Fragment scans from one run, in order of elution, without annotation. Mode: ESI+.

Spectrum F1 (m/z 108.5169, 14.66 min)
mass = { 74.9978, 77.9974, 86.0029, 87.0016, 88.0056, 89.9481, 96.0063, 97.0090, 98.0125, 98.9484, 106.0139 };
ab = { 0.08, 0.05, 0.07, 0.16, 0.07, 0.04, 0.10, 0.06, 1.00, 0.05, 0.14 };

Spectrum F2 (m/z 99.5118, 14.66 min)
mass = { 74.9358, 78.9979, 88.0041, 97.0090, 98.0092 };
ab = { 0.04, 0.08, 0.34, 1.00, 0.06 };

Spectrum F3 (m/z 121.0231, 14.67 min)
mass = { 78.9972, 88.0226, 91.9646, 96.9423, 97.0104, 98.0062, 98.9268, 98.9537, 106.9397, 110.0116, 112.0166, 112.9606, 113.9458, 113.9583, 114.9773, 116.9775, 117.9558, 118.0169, 118.9668 };
ab = { 0.25, 0.17, 0.28, 0.21, 0.28, 0.28, 0.21, 0.20, 0.32, 0.16, 0.49, 0.19, 0.26, 0.24, 0.18, 0.19, 0.25, 0.30, 1.00 };

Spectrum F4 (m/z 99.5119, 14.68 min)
mass = { 74.9357, 78.9998, 87.0051, 88.0048, 89.0006, 90.9456, 96.0065, 96.9834, 97.0088, 97.0309, 98.0061 };
ab = { 0.04, 0.14, 0.11, 0.40, 0.06, 0.06, 0.10, 0.03, 1.00, 0.05, 0.15 };

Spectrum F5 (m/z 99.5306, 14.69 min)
mass = { 78.9991, 87.0023, 88.0061, 90.9489, 92.9429, 96.0091, 97.0089, 97.0282, 98.0055 };
ab = { 0.10, 0.22, 0.40, 0.04, 0.05, 0.21, 1.00, 0.14, 0.27 };

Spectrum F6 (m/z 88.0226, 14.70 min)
mass = { 77.9962, 78.9791, 86.0066, 88.0224 };
ab = { 0.90, 1.00, 0.52, 0.33 };

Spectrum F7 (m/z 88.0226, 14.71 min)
mass = { 77.9971, 86.0093, 86.0647 };
ab = { 0.48, 0.63, 1.00 };

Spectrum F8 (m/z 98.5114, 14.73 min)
mass = { 87.0038, 88.0037, 88.0223, 95.0106, 96.0087, 97.0075 };
ab = { 0.69, 0.06, 0.05, 0.06, 1.00, 0.18 };

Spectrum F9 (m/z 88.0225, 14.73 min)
mass = { 74.9353, 77.9977, 79.0189, 86.0054, 86.0256, 88.0234 };
ab = { 0.19, 1.00, 0.30, 0.93, 0.25, 0.24 };

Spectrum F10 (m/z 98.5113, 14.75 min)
mass = { 77.9971, 86.0062, 87.0041, 90.9474, 95.0114, 96.0089, 97.0104 };
ab = { 0.08, 0.05, 0.84, 0.04, 0.05, 1.00, 0.05 };

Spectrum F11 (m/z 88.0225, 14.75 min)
mass = { 76.9992, 77.9408, 77.9987, 85.0072, 86.0062, 86.0266 };
ab = { 0.16, 0.17, 1.00, 0.15, 0.69, 0.16 };

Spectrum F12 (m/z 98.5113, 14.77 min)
mass = { 77.9991, 86.0057, 87.0039, 88.0039, 90.9512, 95.0110, 96.0085, 97.0065 };
ab = { 0.05, 0.05, 1.00, 0.05, 0.04, 0.09, 0.93, 0.04 };

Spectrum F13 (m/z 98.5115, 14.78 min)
mass = { 77.9952, 86.0070, 87.0036, 90.9474, 95.0120, 96.0088, 97.0106 };
ab = { 0.04, 0.05, 0.84, 0.05, 0.04, 1.00, 0.04 };

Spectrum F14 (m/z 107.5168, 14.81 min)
mass = { 76.9997, 86.0061, 87.0041, 90.9475, 94.0102, 95.0102, 95.0683, 95.9848, 96.0071, 104.0163 };
ab = { 0.17, 1.00, 0.09, 0.06, 0.11, 0.35, 0.11, 0.12, 0.09, 0.08 };

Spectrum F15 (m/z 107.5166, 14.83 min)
mass = { 86.0058, 86.9837, 87.0041, 88.0266, 95.0113, 96.0090, 97.9517 };
ab = { 1.00, 0.15, 0.54, 0.18, 0.33, 0.27, 0.13 };

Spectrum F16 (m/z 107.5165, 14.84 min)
mass = { 86.0059, 95.0021, 96.0089, 96.9502, 97.0065, 98.0127 };
ab = { 1.00, 0.20, 0.14, 0.23, 0.18, 0.20 };

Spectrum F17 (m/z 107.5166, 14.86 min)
mass = { 78.9976, 86.0055, 87.0032, 88.0044, 90.8985, 94.9979, 95.0126, 97.0101, 98.0023, 103.0153, 103.9847, 104.0365 };
ab = { 0.07, 1.00, 0.20, 0.13, 0.08, 0.13, 0.41, 0.09, 0.10, 0.11, 0.10, 0.06 };

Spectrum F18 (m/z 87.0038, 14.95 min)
mass = { 78.0002, 84.9269, 84.9607, 85.0440, 87.0048 };
ab = { 0.26, 0.11, 0.24, 0.08, 1.00 };

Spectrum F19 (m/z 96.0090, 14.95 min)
mass = { 81.9329, 87.0039, 87.0597, 96.0085 };
ab = { 0.05, 1.00, 0.05, 0.63 };

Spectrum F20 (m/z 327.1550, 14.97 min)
mass = { 92.9500, 128.0609, 139.0505, 141.8333, 155.0836, 165.0684, 180.8604, 197.0569, 197.8999, 199.0798, 205.8913, 217.0605, 227.0684, 230.2627, 237.8784, 248.9149, 255.0630, 256.0669, 259.0941, 261.9073, 262.8787, 263.9004, 264.8698, 267.0303, 272.0982, 280.8860, 281.9166, 282.8871, 283.8842, 285.0443, 285.1168, 297.1053, 299.9388, 304.8924, 311.1282, 327.1582 };
ab = { 0.06, 0.06, 0.15, 0.06, 0.21, 0.07, 0.07, 0.06, 0.09, 0.07, 0.08, 0.13, 0.13, 0.07, 0.13, 0.14, 0.07, 0.13, 0.13, 0.07, 0.07, 0.24, 0.11, 0.07, 0.07, 0.07, 0.08, 0.13, 0.06, 0.07, 0.16, 0.13, 0.07, 0.15, 0.07, 1.00 };

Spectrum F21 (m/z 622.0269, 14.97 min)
mass = { 213.0543, 351.9414, 365.1392, 390.1156, 405.6794, 459.3612, 477.9706, 499.3401, 540.0007, 541.0133, 543.6985, 549.1704, 554.0200, 558.2086, 563.7573, 567.6968, 567.7369, 569.7000, 573.7921, 587.0208, 622.0284 };
ab = { 0.11, 0.07, 0.08, 0.06, 0.08, 0.09, 0.07, 0.13, 0.31, 0.08, 0.09, 0.10, 0.13, 0.08, 0.09, 0.09, 0.11, 0.07, 0.06, 0.12, 1.00 };

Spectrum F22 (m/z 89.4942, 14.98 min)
mass = { 74.9376, 76.9334, 77.9955, 79.0193, 86.0061, 87.0047 };
ab = { 0.07, 0.05, 0.11, 0.27, 0.09, 1.00 };

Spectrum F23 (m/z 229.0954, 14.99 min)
mass = { 89.0325, 90.9480, 97.9680, 110.9801, 114.9707, 118.9430, 124.9539, 128.9508, 129.0528, 129.0741, 131.9749, 136.9522, 141.9576, 144.0563, 145.9282, 146.9642, 147.0458, 157.0643, 159.0461, 159.9657, 163.9411, 172.0471, 175.0393, 181.9140, 181.9507, 185.0375, 186.9163, 186.9555, 187.0404, 197.0580, 201.9843, 204.9647, 205.9682, 212.9287, 213.0605, 214.0642 };
ab = { 0.07, 0.22, 0.13, 0.05, 0.22, 0.16, 0.06, 0.19, 0.06, 0.06, 0.15, 0.17, 0.07, 0.06, 0.11, 0.19, 0.19, 0.12, 0.08, 0.13, 0.69, 0.11, 0.19, 0.10, 1.00, 0.06, 0.06, 0.67, 0.11, 0.06, 0.07, 0.15, 0.06, 0.06, 0.11, 0.06 };

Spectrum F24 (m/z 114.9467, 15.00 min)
mass = { 74.9387, 87.9477, 90.9464, 92.9449, 100.9412, 101.9427, 108.9573, 110.0166, 113.0196 };
ab = { 0.09, 0.04, 1.00, 0.06, 0.13, 0.06, 0.11, 0.09, 0.06 };

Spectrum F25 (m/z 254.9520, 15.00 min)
mass = { 85.0532, 99.9925, 155.0816, 161.0599, 161.1753, 168.9229, 169.9300, 169.9621, 173.0561, 178.9185, 183.9115, 184.9125, 184.9409, 185.9266, 186.9346, 201.0550, 201.9313, 202.0250, 202.9196, 203.9344, 204.9459, 210.9357, 213.9229, 214.1795, 215.0729, 215.9210, 225.8746, 229.9339, 231.9317, 234.9497, 236.9295, 250.9512, 252.9546 };
ab = { 0.07, 0.16, 0.06, 0.07, 0.05, 0.14, 0.37, 0.07, 0.11, 0.06, 0.09, 0.13, 0.10, 0.17, 0.19, 0.11, 0.24, 0.04, 0.05, 0.14, 0.13, 0.07, 1.00, 0.07, 0.11, 0.05, 0.11, 0.09, 0.46, 0.22, 0.07, 0.05, 0.07 };

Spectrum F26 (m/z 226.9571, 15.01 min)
mass = { 100.9342, 105.0687, 105.9366, 108.9551, 113.9634, 116.9750, 118.9413, 128.9366, 128.9518, 131.0495, 131.9748, 135.9424, 136.9524, 141.9549, 142.9640, 144.9628, 145.0608, 145.9283, 146.9606, 157.0638, 157.9738, 159.9721, 160.9714, 161.9445, 163.9402, 171.0470, 174.9978, 180.9597, 181.9500, 184.9662, 186.9557, 203.9387, 204.9697, 205.9694, 213.0565, 226.9544 };
ab = { 0.08, 0.10, 0.14, 0.09, 0.22, 0.18, 0.21, 0.13, 0.19, 0.09, 0.18, 0.09, 0.20, 0.11, 0.23, 0.15, 0.09, 0.18, 0.09, 0.14, 0.11, 0.18, 0.20, 0.11, 0.33, 0.09, 0.09, 0.09, 1.00, 0.25, 0.52, 0.09, 0.12, 0.15, 0.12, 0.13 };

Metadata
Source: Citrus sinensis
MS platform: maXis 4G
Preparation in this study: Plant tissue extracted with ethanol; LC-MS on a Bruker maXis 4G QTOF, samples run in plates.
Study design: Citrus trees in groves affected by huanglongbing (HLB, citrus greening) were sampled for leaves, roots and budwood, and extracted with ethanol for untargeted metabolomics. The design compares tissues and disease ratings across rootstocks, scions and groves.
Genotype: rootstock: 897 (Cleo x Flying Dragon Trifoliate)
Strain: Ruby Red
Hlb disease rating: 4
Health: Sick
Material: Leaf
Title: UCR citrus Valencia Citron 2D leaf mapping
